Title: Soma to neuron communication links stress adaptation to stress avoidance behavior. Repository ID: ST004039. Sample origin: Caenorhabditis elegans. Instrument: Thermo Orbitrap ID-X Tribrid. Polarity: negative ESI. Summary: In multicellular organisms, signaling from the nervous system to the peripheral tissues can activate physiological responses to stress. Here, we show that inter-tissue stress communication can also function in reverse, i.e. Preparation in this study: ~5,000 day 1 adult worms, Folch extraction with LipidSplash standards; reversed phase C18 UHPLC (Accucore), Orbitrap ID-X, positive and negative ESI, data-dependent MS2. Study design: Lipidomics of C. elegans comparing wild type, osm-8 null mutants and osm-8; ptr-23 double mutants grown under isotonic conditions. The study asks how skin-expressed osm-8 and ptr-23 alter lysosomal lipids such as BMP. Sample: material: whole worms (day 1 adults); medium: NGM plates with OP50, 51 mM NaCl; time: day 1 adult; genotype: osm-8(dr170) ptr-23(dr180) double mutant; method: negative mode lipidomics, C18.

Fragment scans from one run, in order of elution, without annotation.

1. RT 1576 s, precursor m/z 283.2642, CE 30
Strong:
283.2641
Weak:
118.9693

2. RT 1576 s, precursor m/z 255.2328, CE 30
Strong:
255.2327
Weak:
89.9486, 173.0452

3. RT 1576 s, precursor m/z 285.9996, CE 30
Strong:
59.0137
Medium:
121.0294, 122.0327
Weak:
272.2618

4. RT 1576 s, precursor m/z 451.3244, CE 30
Strong:
121.0294
Medium:
61.9885, 206.0062
Weak:
84.9637, 146.9662

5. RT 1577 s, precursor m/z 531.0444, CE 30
Strong:
121.0295, 203.0333
Medium:
141.0172, 146.1236, 404.1368, 426.9883

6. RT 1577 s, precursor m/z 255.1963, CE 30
Strong:
173.0454
Medium:
202.0516

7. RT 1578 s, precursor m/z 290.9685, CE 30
Strong:
61.9883, 127.0012
Medium:
59.0139, 141.0170

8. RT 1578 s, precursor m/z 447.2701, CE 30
Strong:
59.0138, 100.9339, 118.9699, 119.9469, 141.0174, 283.2647, 365.2699
Medium:
123.9938

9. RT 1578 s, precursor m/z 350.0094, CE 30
Strong:
59.0139, 121.0300
Medium:
50.3959, 63.7861, 105.8487, 153.2424

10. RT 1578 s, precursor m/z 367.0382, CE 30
Strong:
121.0294, 203.0325
Weak:
59.0138, 61.9883, 87.0088, 119.9470, 121.9437, 141.0168, 266.9221, 283.2635, 284.2680, 285.2718, 308.9698, 324.9635

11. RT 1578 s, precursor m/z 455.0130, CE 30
Strong:
127.0008, 141.0165
Medium:
61.9883, 250.0031, 258.2898, 352.2115

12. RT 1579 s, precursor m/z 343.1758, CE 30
Strong:
59.0137, 121.9886, 286.3321, 315.7803

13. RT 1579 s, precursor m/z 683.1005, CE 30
Strong:
158.9763, 529.1088

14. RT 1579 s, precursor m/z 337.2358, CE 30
Strong:
255.2323
Medium:
112.6511, 173.0460, 219.7229

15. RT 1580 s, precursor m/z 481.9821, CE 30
Strong:
235.9738
Medium:
141.0169
Weak:
59.0138, 146.9522

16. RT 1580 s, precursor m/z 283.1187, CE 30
Strong:
59.0137, 118.9693, 201.0266, 201.0753
Medium:
73.0687, 116.9814, 139.1100, 166.7947

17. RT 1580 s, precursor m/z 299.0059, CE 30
Strong:
217.0024
Medium:
59.0138
Weak:
57.0228

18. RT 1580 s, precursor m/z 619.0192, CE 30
Strong:
127.0009, 141.0168
Medium:
100.9335, 158.9760, 291.0059
Weak:
223.0195, 382.0565, 496.0044

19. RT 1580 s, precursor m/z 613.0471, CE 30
Strong:
141.0170, 203.0323
Medium:
266.1624
Weak:
142.1461, 243.2229, 268.7313, 551.4142

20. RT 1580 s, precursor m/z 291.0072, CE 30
Strong:
59.0140, 61.9884
Medium:
71.9943, 82.6639, 97.6671, 115.7777, 186.3699, 190.6749, 210.3125

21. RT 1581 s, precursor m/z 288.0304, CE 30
Strong:
59.0138
Medium:
227.9734
Weak:
120.0403, 185.9625, 203.9731, 228.9805

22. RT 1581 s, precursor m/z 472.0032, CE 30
Strong:
143.9911
Medium:
61.9883
Weak:
80.4155, 125.7748, 129.2055, 157.0532

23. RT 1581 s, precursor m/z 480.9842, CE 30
Strong:
141.0170, 234.9756
Medium:
59.0137, 235.9751
Weak:
254.0843, 419.1031

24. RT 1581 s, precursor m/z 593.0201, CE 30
Strong:
141.0168, 183.0047, 265.0072
Medium:
100.9338, 158.9749, 347.0123
Weak:
120.0101, 124.1572, 223.0196, 226.9529, 386.6791

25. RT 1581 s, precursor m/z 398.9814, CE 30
Strong:
59.0137, 141.0173, 234.9747
Medium:
53.1657
Weak:
103.4244, 262.5313

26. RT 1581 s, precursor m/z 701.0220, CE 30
Strong:
141.0166
Medium:
100.9334, 127.0016, 158.9755, 223.0209, 291.0097

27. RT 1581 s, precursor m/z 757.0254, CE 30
Strong:
141.0170, 265.0078, 347.0113
Medium:
183.0049
Weak:
117.0547, 121.8698, 223.0200, 262.8186, 280.9807, 429.0171, 565.1847, 631.3016

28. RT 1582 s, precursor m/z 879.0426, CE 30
Strong:
141.0169, 305.0220
Medium:
223.0197
Weak:
101.0363, 107.9320, 262.0804, 387.0275, 391.7137, 421.3428, 479.5447, 490.9120, 632.5446, 671.2621, 727.3748

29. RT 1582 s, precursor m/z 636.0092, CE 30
Strong:
143.9911
Medium:
100.9340, 141.0173, 225.9946
Weak:
104.9570, 295.1002

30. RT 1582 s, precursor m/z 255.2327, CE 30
Strong:
255.2327
Weak:
117.8575, 172.9589, 173.0458

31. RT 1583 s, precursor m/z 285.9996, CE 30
Strong:
59.0139
Medium:
51.3808, 56.5962, 62.7967, 98.8243, 105.5137

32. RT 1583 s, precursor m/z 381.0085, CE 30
Strong:
217.0031
Medium:
59.0138
Weak:
54.3658, 70.3329, 118.7283, 201.8060

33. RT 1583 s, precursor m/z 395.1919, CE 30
Strong:
55.9108, 59.1670, 76.5850, 99.5323, 133.3721, 221.6030

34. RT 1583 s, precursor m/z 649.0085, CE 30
Strong:
141.0166
Medium:
100.9336, 157.0120, 158.9758, 188.2284, 289.2337

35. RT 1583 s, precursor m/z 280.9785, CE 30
Strong:
116.9728, 199.0977
Medium:
129.8561, 167.0081

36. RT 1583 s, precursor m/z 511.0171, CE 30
Strong:
141.0168, 183.0048
Medium:
265.0084
Weak:
59.0139, 61.9885, 101.0020, 207.0579

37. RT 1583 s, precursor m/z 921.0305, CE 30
Strong:
100.9337, 141.0169, 347.0120
Medium:
142.1614, 200.9691, 334.1974, 436.4850, 679.7809, 786.9694

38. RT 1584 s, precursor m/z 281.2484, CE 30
Strong:
281.2484
Weak:
116.9723, 199.0971

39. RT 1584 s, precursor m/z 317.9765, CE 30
Strong:
59.0137, 235.9739
Medium:
99.0451, 191.9844

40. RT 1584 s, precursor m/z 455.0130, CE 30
Strong:
61.9883, 127.0017, 141.0173
Medium:
59.0138

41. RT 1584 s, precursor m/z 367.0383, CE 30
Strong:
121.0295, 203.0335
Medium:
72.9165, 120.0830, 208.9299, 316.2517

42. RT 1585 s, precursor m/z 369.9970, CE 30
Strong:
59.0139, 87.9189, 103.8738, 134.8794

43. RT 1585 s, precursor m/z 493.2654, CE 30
Strong:
246.9824
Medium:
59.0139, 63.9889, 80.0394, 139.9866, 192.8117, 241.2204, 304.1193, 328.9879, 475.5699

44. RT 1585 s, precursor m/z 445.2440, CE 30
Strong:
59.0141, 116.9726, 445.2467
Medium:
61.9258, 106.1106, 143.1213, 156.9273, 172.8878, 355.9235

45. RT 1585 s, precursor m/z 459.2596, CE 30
Strong:
59.0139, 86.9521, 380.7893, 389.0075

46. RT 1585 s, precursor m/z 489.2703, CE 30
Strong:
100.9341, 158.9759, 292.8586, 320.1651

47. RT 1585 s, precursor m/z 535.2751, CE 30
Strong:
77.0897, 100.9329, 102.0932, 158.9756, 179.0791, 211.8511, 218.0565, 223.8988, 228.7614, 345.4279, 455.4543

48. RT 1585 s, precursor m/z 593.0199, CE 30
Strong:
100.9344, 104.0956, 141.0172, 158.9765

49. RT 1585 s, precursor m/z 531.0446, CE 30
Strong:
100.9335, 133.0977, 158.9749, 345.2473, 438.3989, 474.4243

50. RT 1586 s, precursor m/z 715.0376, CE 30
Strong:
141.0166
Medium:
223.0198
Weak:
100.9336, 398.7899

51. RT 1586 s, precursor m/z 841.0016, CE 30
Strong:
306.9965, 430.9889
Medium:
126.1210, 141.0174, 266.9809, 458.0883

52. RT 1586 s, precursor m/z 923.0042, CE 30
Strong:
141.0160, 275.2132, 280.8212, 409.7456, 551.6443

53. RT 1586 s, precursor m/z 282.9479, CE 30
Strong:
200.9450
Weak:
59.0141, 79.0611, 105.9979, 177.0692

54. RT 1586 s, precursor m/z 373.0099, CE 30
Strong:
59.0140
Medium:
57.0347, 67.0423, 87.0088, 141.0169, 233.1745

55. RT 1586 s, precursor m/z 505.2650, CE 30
Strong:
154.0837, 160.2018, 252.6043

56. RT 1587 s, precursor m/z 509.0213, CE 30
Strong:
141.0168
Medium:
88.9997, 397.9104, 437.0431

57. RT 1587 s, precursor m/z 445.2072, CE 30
Strong:
59.0138, 99.8524, 156.8414, 163.1139, 415.4155

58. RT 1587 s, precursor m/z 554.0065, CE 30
Strong:
61.9883, 143.9906, 386.1778
Medium:
77.0529, 117.8973

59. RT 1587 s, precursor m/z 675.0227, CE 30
Strong:
141.0173, 183.0040, 265.0081
Medium:
184.9908

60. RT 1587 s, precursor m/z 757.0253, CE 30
Strong:
141.0171, 265.0098, 347.0096, 476.7889, 610.0381

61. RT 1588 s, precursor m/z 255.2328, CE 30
Strong:
255.2328
Weak:
87.0085, 154.9472, 172.9577, 173.0454, 238.8687

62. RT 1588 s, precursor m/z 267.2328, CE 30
Strong:
267.2326
Weak:
64.9357, 234.8729, 259.8293

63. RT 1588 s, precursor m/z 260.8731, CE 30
Strong:
260.8748
Medium:
59.0139, 67.3765, 101.3363, 126.5007, 132.3858, 142.8935, 154.7879
